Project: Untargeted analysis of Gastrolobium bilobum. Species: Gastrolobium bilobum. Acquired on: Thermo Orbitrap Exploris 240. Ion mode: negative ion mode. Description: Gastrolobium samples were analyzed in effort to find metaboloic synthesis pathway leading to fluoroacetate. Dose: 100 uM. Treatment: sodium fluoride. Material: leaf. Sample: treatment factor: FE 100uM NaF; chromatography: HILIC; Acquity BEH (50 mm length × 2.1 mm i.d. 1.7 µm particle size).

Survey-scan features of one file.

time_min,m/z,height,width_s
0.33,326.1094,4.7e5,1
0.33,309.1192,2.8e5,1
0.33,157.0506,2.6e5,2
0.33,299.0903,1.9e5,1
0.33,194.9058,1.6e5,4
0.33,249.9422,6.3e4,4
0.33,181.0142,5.8e4,1
0.33,285.9086,5.2e4,6
0.34,232.9313,5.8e5,7
0.34,173.0819,4.9e5,3
0.34,229.9372,3.0e5,7
0.34,175.0612,2.9e5,3
0.34,289.0718,2.1e5,3
0.34,199.9778,1.4e5,1
0.34,339.2000,7.7e4,2
0.34,377.1065,7.2e4,1
0.34,164.0353,6.8e4,1
0.34,117.0557,3.2e5,1
0.34,311.1688,2.3e5,3
0.34,325.1844,1.6e5,3
0.34,216.9808,9.0e4,1
0.34,447.0932,8.9e4,3
0.34,389.1242,7.7e4,1
0.34,188.9419,6.6e4,6
0.35,97.0659,1.2e5,1
0.35,297.1530,1.1e5,3
0.35,184.0615,8.9e4,5
0.35,171.8315,8.5e4,5
0.35,66.0097,7.8e4,1
0.35,241.9889,8.1e4,1
0.35,433.1910,6.9e4,3
0.35,405.1687,6.1e4,3
0.35,340.1183,6.0e4,2
0.35,319.0284,5.2e4,2
0.35,145.0506,5.9e5,1
0.35,245.0965,1.6e5,2
0.35,308.0921,1.2e5,1
0.35,241.0121,6.1e4,2
0.35,228.9941,3.3e5,11
0.35,320.1001,2.7e5,1
0.35,415.1974,2.3e5,2
0.35,268.0311,9.6e4,2
0.35,101.0245,7.3e4,2
0.35,371.0971,6.1e4,1
0.36,432.1874,3.2e5,3
0.36,197.9631,1.6e5,7
0.36,257.1044,8.9e4,1
0.36,169.8340,1.4e5,6
0.36,303.1101,5.4e4,1
0.36,167.8367,1.3e5,5
0.36,314.0130,7.2e4,2
0.36,143.0350,5.7e4,1
0.36,424.1361,5.6e4,2
0.36,244.9757,5.5e4,2
0.37,101.0608,7.7e4,2
0.37,115.0037,5.7e5,3
0.37,303.0833,6.2e4,1
0.37,316.0912,5.6e4,1
0.37,417.2132,2.5e5,2
0.37,320.0737,1.7e5,1
0.37,299.1013,8.2e4,1
0.37,434.2034,4.2e5,2
0.37,166.0510,3.6e5,5
0.37,448.1825,1.5e5,2
0.37,193.0353,1.5e5,2
0.37,261.0229,9.8e4,1
0.37,431.1922,9.0e4,1
0.38,210.0255,1.4e5,2
0.38,129.9758,1.1e5,8
0.38,230.0282,9.4e4,2
0.38,82.9541,9.1e4,2
0.38,191.0561,5.8e4,4
0.38,407.1842,5.7e4,2
0.38,217.0653,5.5e4,2
0.38,199.9813,7.4e4,2
0.38,129.0193,6.4e4,3
0.38,194.9886,5.2e4,3
0.39,346.1143,7.5e4,2
0.39,211.0612,6.0e4,2
0.39,319.1664,1.1e5,2
0.39,403.1610,9.2e4,1
0.39,420.1512,2.9e5,2
0.39,185.8657,1.3e5,3
0.39,141.8682,8.8e4,3
0.39,187.0611,5.6e4,2
0.40,213.8835,2.2e5,1
0.40,194.8557,1.0e5,1
0.40,163.0401,8.4e4,2
0.40,210.8673,5.2e4,2
0.40,255.8222,5.6e5,1
0.40,257.8192,5.1e5,1
0.40,186.8976,2.4e5,2
0.40,197.8079,2.1e5,1
0.40,259.8160,1.7e5,1
0.40,299.8663,1.5e5,1
0.40,297.8693,1.3e5,1
0.40,196.8532,1.2e5,1
0.40,188.8947,9.4e4,1
0.40,199.8050,9.4e4,2
0.40,292.8963,9.0e4,2
0.40,218.8761,6.3e4,1
0.40,224.9088,4.8e5,9
0.40,212.8847,3.5e5,1
0.40,261.8925,1.6e5,1
0.40,168.8872,1.5e5,2
0.40,383.8477,1.1e5,1
0.40,366.8574,8.4e4,2
0.40,301.8630,5.5e4,1
0.40,180.9189,5.4e4,1
0.40,170.8843,5.4e4,2
0.40,224.8271,2.0e5,1
0.40,222.8298,2.0e5,1
0.40,284.8383,1.3e5,1
0.40,249.1527,7.8e4,1
0.41,221.8746,5.0e5,7
0.41,287.0886,3.1e5,1
0.41,382.1620,1.6e5,2
0.41,225.8700,9.7e4,2
0.41,223.8723,4.3e5,7
0.41,168.0415,2.0e5,1
0.41,426.1157,1.1e5,2
0.41,204.0855,7.7e4,9
0.41,60.4750,6.5e4,1
0.41,326.0730,6.0e4,1
0.41,389.0636,2.2e5,7
0.41,231.0372,2.0e5,1
0.41,385.8479,1.7e5,2
0.41,103.9203,1.5e5,2
0.41,237.8864,1.1e5,7
0.41,147.9630,5.6e4,1
0.41,276.8679,4.8e5,6
0.41,159.8869,1.7e5,6
0.41,193.9108,1.5e5,6
0.41,405.0373,1.5e5,7
0.41,202.0732,1.1e5,2
0.41,348.8690,9.7e4,1
0.41,352.9924,7.4e4,1
0.42,363.1197,8.4e4,1
0.42,197.9064,7.8e4,2
0.42,315.1087,5.2e4,2
0.42,194.9058,3.1e5,6
0.42,149.9136,2.6e5,6
0.42,206.9102,1.3e5,5
0.42,60.4751,9.4e4,1
0.42,249.8920,4.4e5,6
0.42,278.8649,1.8e5,3
0.42,332.8953,1.6e5,7
0.42,227.0600,1.4e5,2
0.42,201.9061,1.1e5,3
0.42,399.8295,1.1e5,3
0.42,165.0192,6.2e5,2
0.42,246.8951,4.0e5,6
0.42,299.8924,2.4e5,3
0.42,161.0819,2.2e5,2
0.42,227.0535,1.4e5,2
0.42,222.8741,1.2e5,6
0.42,267.9099,8.4e4,2
0.42,428.8449,7.6e4,2
0.42,260.8974,2.8e5,6
0.42,209.9491,1.0e5,6
0.42,174.0408,9.5e4,2
0.43,63.9926,5.2e5,6
0.43,273.8834,4.0e5,6
0.43,252.9162,1.2e5,6
0.43,351.8609,1.1e5,3
0.43,237.0364,9.0e4,7
0.43,293.9432,7.3e4,1
0.43,212.9109,7.0e4,1
0.43,259.8776,4.1e5,6
0.43,339.9848,8.0e4,1
0.43,247.8992,1.7e5,6
0.43,244.9038,1.0e5,7
0.43,433.2077,8.7e4,2
0.43,286.8967,5.5e5,6
0.43,451.2013,1.9e5,2
0.44,186.9059,2.2e5,6
0.44,313.9350,9.4e4,5
0.44,333.8990,8.7e4,4
0.44,411.1188,7.0e4,1
0.44,62.9854,3.1e5,4
0.44,191.0199,1.1e5,2
0.44,251.8896,9.2e4,4
0.44,244.9760,1.1e5,2
0.44,246.8644,1.0e5,5
0.44,60.4751,9.7e4,2
0.44,190.9164,8.8e4,3
0.44,283.9889,8.8e4,7
0.44,304.0869,4.9e5,6
0.44,396.1513,3.9e5,2
0.44,263.0158,2.4e5,5
0.44,163.9120,1.4e5,6
0.44,246.9273,1.1e5,3
0.44,352.9924,1.1e5,4
0.44,323.9533,9.7e4,2
0.44,171.0663,9.0e4,1
0.45,249.9222,2.3e5,7
0.45,258.9017,1.8e5,5
0.45,241.8780,1.4e5,3
0.45,188.9041,1.3e5,5
0.45,373.8085,1.2e5,2
0.45,231.8831,9.8e4,3
0.45,425.1348,7.2e4,3
0.45,290.9083,9.9e4,7
0.45,219.9190,9.2e4,5
0.45,226.9092,1.7e5,6
0.45,261.8746,1.4e5,6
0.45,103.9206,1.3e5,1
0.45,228.9047,7.1e4,1
0.45,245.9029,4.9e5,7
0.45,294.0467,1.7e5,2
0.45,211.9212,1.1e5,4
0.46,311.8569,3.4e5,5
0.46,224.8712,1.2e5,4
0.46,231.9431,6.0e5,7
0.46,169.0215,1.4e5,4
0.46,307.8651,8.5e4,1
0.46,382.8397,2.4e5,6
0.46,161.8846,1.5e5,4
0.46,319.8889,1.2e5,7
0.46,215.8805,8.0e4,1
0.46,321.1670,6.1e4,2
0.46,93.0206,1.4e5,4
0.46,310.8597,1.0e5,1
0.47,365.8495,1.3e5,7
0.47,263.9174,1.1e5,6
0.47,191.0198,9.0e4,3
0.47,438.1282,1.5e5,2
0.47,279.9276,9.7e4,6
0.47,212.9108,8.4e4,3
0.47,147.9630,6.6e4,1
0.47,267.9099,7.2e4,1
0.47,318.9799,7.1e4,1
0.47,269.9065,2.5e5,2
0.47,164.9380,1.2e5,6
0.47,202.0728,9.4e4,3
0.47,228.9048,7.2e4,3
0.48,115.9208,2.3e5,6
0.48,431.1921,2.2e5,2
0.48,204.9321,1.3e5,6
0.48,225.8700,1.1e5,5
0.48,184.0324,1.0e5,7
0.48,425.1348,8.2e4,3
0.48,351.8608,7.2e4,1
0.48,118.9242,6.4e4,1
0.48,266.9123,2.1e5,6
0.48,338.8753,1.5e5,4
0.48,103.9208,1.4e5,2
0.48,250.8991,7.7e4,3
0.48,394.1719,6.4e4,3
0.48,451.2016,2.6e5,2
0.48,433.2082,1.2e5,2
0.48,234.8557,8.2e4,3
0.48,162.9138,4.6e5,6
0.48,334.8838,2.6e5,6
0.48,207.9064,1.5e5,3
0.48,163.8974,1.4e5,8
0.48,148.9702,1.1e5,5
0.48,435.1878,6.2e4,1
0.49,247.9175,3.0e5,7
0.49,62.9854,2.8e5,2
0.49,159.9191,2.2e5,6
0.49,278.0682,1.5e5,2
0.49,402.8379,1.1e5,6
0.49,142.9290,9.7e4,3
0.49,332.8841,6.4e4,1
0.49,129.9758,6.2e4,2
0.49,145.9189,6.0e4,3
0.49,373.8088,1.3e5,2
0.49,68.0016,1.2e5,7
0.49,177.9085,1.2e5,6
0.49,201.9061,9.8e4,4
0.49,202.9290,7.5e4,2
0.49,60.4752,7.3e4,2
0.49,195.9118,6.5e4,1
0.49,236.9092,6.2e4,2
0.49,420.1513,1.5e5,4
0.49,287.0886,1.0e5,2
0.49,411.1191,8.1e4,2
0.49,203.0749,6.5e4,3
0.49,163.9177,6.5e4,1
0.49,316.9208,1.4e5,7
0.49,283.9024,1.1e5,5
0.49,190.9163,9.0e4,2
0.49,220.9271,6.3e4,2
0.50,134.8947,5.2e5,7
0.50,233.8785,1.7e5,6
0.50,227.0602,1.2e5,2
0.50,389.7985,5.2e4,2
0.50,136.8917,1.8e5,7
0.50,346.0781,7.0e4,1
0.50,75.0087,6.8e4,2
0.50,168.0415,5.9e4,3
0.50,288.9113,2.3e5,7
0.50,432.1877,1.6e5,1
0.50,504.1722,7.7e4,2
0.50,363.1198,6.9e4,2
0.50,368.9663,1.6e5,3
0.50,232.8586,1.2e5,6
0.50,290.0702,1.2e5,7
0.50,242.9065,1.0e5,2
0.50,98.9392,8.9e4,9
0.50,369.8714,8.2e4,2
0.50,244.9856,7.8e4,2
0.51,294.0766,2.8e5,2
0.51,448.1097,2.1e5,2
0.51,201.0768,7.3e4,1
0.51,226.8694,6.9e4,2
0.51,234.8324,6.5e4,5
0.51,246.8645,6.4e4,1
0.51,249.8488,4.5e5,1
0.51,231.8835,6.5e4,1
0.51,231.9244,6.1e4,1
0.51,426.1158,6.1e4,2
0.51,231.0372,5.9e4,2
0.51,93.0079,4.5e5,10
0.51,251.8459,3.1e5,1
0.51,226.8242,1.0e5,1
0.51,216.8838,6.8e4,1
0.51,418.0992,4.4e5,3
0.51,224.8270,3.1e5,1
0.51,282.8412,2.8e5,1
0.51,212.8847,2.6e5,3
0.51,186.8976,1.8e5,2
0.51,284.8382,1.5e5,1
0.51,385.1139,7.5e4,1
0.51,417.2130,5.7e4,2
0.52,222.8299,2.9e5,1
0.52,195.8108,1.7e5,1
0.52,263.8899,1.6e5,2
0.52,195.8552,5.3e4,2
0.52,199.8051,1.1e5,2
0.52,383.8475,8.8e4,1
0.52,257.8192,5.8e5,2
0.52,197.8080,2.5e5,1
0.52,231.0809,2.0e5,3
0.52,299.8662,1.6e5,1
0.52,419.1028,1.1e5,3
0.52,168.8872,1.1e5,3
0.52,434.2035,7.6e4,2
0.52,197.8522,6.3e4,2
0.52,188.8947,5.8e4,2
0.52,255.8222,5.7e5,2
0.52,261.8925,2.0e5,2
0.52,297.8692,1.9e5,2
0.52,259.8161,1.9e5,2
0.52,215.8806,1.2e5,2
0.52,153.8686,1.2e5,5
0.52,301.8633,6.1e4,1
0.53,203.0496,3.4e5,2
0.53,213.8834,1.7e5,3
0.53,266.0453,1.3e5,2
0.53,229.9010,1.2e5,4
0.53,366.8573,9.3e4,4
0.53,420.1055,6.3e4,1
0.53,146.9221,5.4e4,1
0.53,292.8964,7.1e4,2
0.53,80.0016,5.7e4,4
0.53,155.8657,7.3e4,3
0.53,163.9288,5.3e4,7
0.53,145.0506,1.7e5,2
0.54,355.1035,1.9e5,2
0.54,191.8551,1.8e5,5
0.54,197.8898,1.5e5,14
0.54,194.8557,7.6e4,5
0.54,93.0079,3.9e5,1
0.54,316.9095,1.1e5,11
0.54,196.8532,7.7e4,4
0.54,185.8657,8.4e4,7
0.55,239.0925,2.4e5,2
0.55,315.1086,6.7e4,3
0.55,302.0882,1.1e5,2
0.55,188.8614,5.3e4,4
0.55,431.1924,4.8e5,3
0.55,93.0078,3.6e5,1
0.56,499.1800,8.4e4,2
0.56,275.9061,8.4e4,10
0.56,357.0980,1.9e5,5
0.56,231.9435,8.2e4,2
0.57,292.0900,5.2e4,1
0.57,200.9496,6.6e4,2
0.58,213.8795,6.2e4,2
0.58,389.1354,1.1e5,4
0.58,167.8367,1.0e5,4
0.58,161.0456,9.8e4,5
0.58,188.9418,8.1e4,12
0.58,379.1610,6.9e4,3
0.58,168.9894,5.5e4,13
0.59,101.9338,1.7e5,14
0.59,247.9631,2.8e5,2
0.59,173.0456,9.0e4,2
0.59,163.0401,6.4e4,2
0.59,173.9625,2.9e5,2
0.59,80.9748,1.0e5,16
0.59,57.9757,7.3e4,3
0.59,129.0193,6.9e4,2
0.59,171.0298,6.4e4,2
0.59,229.9372,3.3e5,14
0.59,185.0819,1.8e5,2
0.59,396.1513,1.8e5,3
0.59,157.9677,1.5e5,2
